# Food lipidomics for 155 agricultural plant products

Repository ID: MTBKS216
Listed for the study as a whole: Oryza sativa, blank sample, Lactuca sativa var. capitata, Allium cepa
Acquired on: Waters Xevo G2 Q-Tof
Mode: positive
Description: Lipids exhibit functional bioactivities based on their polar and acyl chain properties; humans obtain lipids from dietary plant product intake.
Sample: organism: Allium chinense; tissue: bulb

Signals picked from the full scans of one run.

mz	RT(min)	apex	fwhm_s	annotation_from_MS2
149.931	0.12	1.3e3	2
190.961	0.20	1.0e3	3
365.106	0.23	6.9e3	3
203.053	0.24	1.5e4	4
219.029	0.26	2.0e3	4
333.005	0.26	1.1e3	3
118.087	0.27	3.6e3	3
153.034	0.27	1.6e3	3
348.984	0.27	1.6e3	4
409.006	0.27	1.1e3	2
364.978	0.27	1.1e3	3
233.010	0.27	2.7e3	2
188.071	0.27	2.7e3	5
381.080	0.27	2.2e3	4
374.996	0.27	2.0e3	3
217.033	0.27	7.5e3	2
312.981	0.27	1.6e3	2
501.039	0.27	1.4e3	6
217.034	0.28	8.6e3	3
275.025	0.28	5.3e3	6
264.981	0.28	1.6e3	2
504.054	0.28	1.2e3	8
359.023	0.28	1.9e3	5
157.082	0.28	1.0e3	4
249.005	0.29	4.8e3	2
104.983	0.29	4.5e3	7
243.049	0.29	4.0e3	3
297.009	0.29	3.8e3	4
375.002	0.29	1.2e3	2
153.036	0.29	1.1e3	2
313.061	0.29	2.3e3	4
411.021	0.29	1.6e3	1
149.026	0.29	1.1e3	8
148.033	0.29	1.0e3	3
299.028	0.30	1.5e3	2
276.029	0.30	1.4e3	4
205.095	0.30	1.4e3	4
291.017	0.30	1.1e3	2
503.054	0.30	5.1e3	7
177.042	0.30	2.9e3	4
346.994	0.30	2.1e3	5
166.087	0.30	1.2e3	5
277.022	0.30	1.1e3	2
325.041	0.31	1.8e3	4
505.049	0.31	1.5e3	6
403.051	0.31	1.0e3	2
147.030	0.31	1.0e4	6
131.053	0.31	9.1e3	7
137.010	0.31	8.0e3	7
389.040	0.31	3.5e3	6
357.014	0.31	1.4e3	2
235.031	0.32	1.7e3	2
387.024	0.32	1.0e3	5
211.028	0.33	3.6e3	8
115.058	0.33	1.6e3	8
114.046	0.33	1.4e3	9
299.027	0.33	3.4e3	6
161.009	0.33	2.0e3	7
413.036	0.33	1.3e3	5
251.023	0.34	2.8e3	8
535.025	0.34	2.5e3	7
395.026	0.34	1.7e3	4
297.014	0.34	1.3e3	3
179.006	0.34	1.3e3	4
415.050	0.34	1.0e3	6
113.042	0.35	1.2e4	9
282.995	0.35	4.0e3	7
363.058	0.35	1.8e3	6
101.043	0.35	1.6e3	7
145.014	0.37	5.4e3	7
219.033	0.37	4.8e3	7
205.072	0.37	1.6e3	5
209.014	0.38	2.4e3	4
237.043	0.38	1.6e3	5
129.037	0.38	4.0e3	9
397.043	0.38	2.8e3	4
323.025	0.39	2.4e3	7
283.031	0.40	3.2e3	7
163.025	0.40	3.1e3	9
168.981	0.40	1.4e3	10
176.987	0.40	1.6e3	7
179.000	0.40	1.5e3	6
281.018	0.40	1.1e3	5
285.011	0.41	4.0e3	11
235.028	0.41	3.7e3	8
325.041	0.41	2.8e3	7
194.997	0.42	1.1e3	10
318.980	0.44	1.1e3	2
429.012	0.47	1.2e3	4
316.982	0.50	2.5e3	10
176.986	0.50	1.7e3	6
318.974	0.50	1.0e3	1
249.209	0.57	1.0e3	2
225.197	0.63	1.1e3	6
147.932	0.69	1.1e3	5
269.204	0.78	1.4e3	3
298.972	0.78	2.1e3	10
268.191	0.78	1.6e3	6
267.186	0.81	3.5e3	6
266.998	0.82	1.9e3	5
269.198	0.83	1.4e3	2
267.005	0.86	1.1e3	3
332.279	0.91	2.9e3	8
267.001	0.91	1.0e3	3
452.321	0.97	3.3e3	5
171.149	0.98	1.1e3	10
221.118	0.99	1.6e3	5
452.322	1.00	3.4e3	3
147.932	1.01	1.2e3	10
316.284	1.05	2.1e3	7
149.929	1.21	1.1e3	4
314.269	1.26	2.2e3	5
316.283	1.26	1.8e3	5
205.083	1.27	1.5e3	5
149.023	1.28	7.4e3	6
205.087	1.28	1.3e3	3
209.081	1.28	1.3e3	4
190.960	1.29	1.0e3	3
205.089	1.32	1.2e3	3
279.156	1.32	1.7e3	2
190.957	1.35	1.1e3	5
147.933	1.36	1.1e3	7
149.931	1.47	1.0e3	11
318.300	1.52	8.3e3	5
520.341	1.60	1.7e3	7
520.335	1.61	2.0e3	4
149.933	1.66	1.0e3	4
520.337	1.70	2.6e3	4
518.339	1.79	1.2e3	4
545.345	1.79	1.5e3	4
504.323	1.80	1.2e4	4
487.297	1.80	6.3e3	4
545.355	1.82	1.9e3	4
228.231	1.83	1.2e3	4
149.935	1.84	1.2e3	1
149.931	1.87	1.2e3	9
190.959	1.88	1.0e3	3
344.316	1.91	4.5e3	3
496.339	1.92	1.0e3	5
147.932	1.98	1.1e3	29
188.958	2.02	1.2e3	3
149.932	2.06	1.2e3	6
149.931	2.15	1.0e3	3
184.073	2.17	1.3e3	5
566.379	2.18	2.1e5	5
569.385	2.18	2.3e3	5
588.365	2.19	1.4e3	4
315.252	2.29	2.9e4	4	C18H35O4+
241.180	2.29	2.8e3	3
259.190	2.29	2.6e3	3
301.236	2.29	2.3e3	3
346.296	2.29	1.1e3	4
170.128	2.36	1.6e3	2
256.263	2.37	5.9e3	3
188.961	2.38	1.3e3	2
580.394	2.41	1.2e3	2
282.279	2.49	2.0e3	3
282.282	2.50	2.0e3	3
600.416	2.50	1.6e3	2
601.419	2.50	1.0e3	3
600.409	2.51	1.1e3	3
149.933	2.53	1.0e3	3
600.420	2.55	1.1e3	3
188.960	2.57	1.1e3	10
147.933	2.58	1.2e3	7
190.960	2.63	1.0e3	6
282.222	2.66	9.4e3	3
281.214	2.66	1.3e3	2
228.196	2.71	2.4e3	3
284.295	2.79	1.0e4	4
149.022	2.79	1.2e3	2
149.933	2.84	1.2e3	23
228.198	2.85	1.8e3	3
188.961	2.92	1.3e3	2
310.310	2.94	1.7e3	3
413.267	3.11	2.7e3	7
436.343	3.11	1.4e3	6
391.284	3.12	4.1e4	6
149.025	3.12	1.2e4	6
167.036	3.12	5.9e3	7
279.161	3.12	5.5e3	8
450.355	3.12	2.4e3	8
209.083	3.12	2.2e3	5
371.317	3.18	3.9e3	6
372.313	3.19	1.1e3	5
392.295	3.23	1.9e3	2
392.276	3.24	1.4e3	1
312.326	3.26	3.3e3	3
383.366	3.26	1.6e3	3
585.408	3.27	1.2e3	2
597.408	3.29	1.2e3	2
395.367	3.31	1.0e3	3
338.341	3.35	4.0e4	3
675.671	3.35	2.3e3	3
321.313	3.35	1.7e3	4
397.382	3.40	2.6e4	4	C29H49+
594.472	3.40	1.6e4	4	C35H64NO6+
398.384	3.40	8.7e3	5
599.428	3.40	4.7e3	6
1175.863	3.40	3.8e3	4
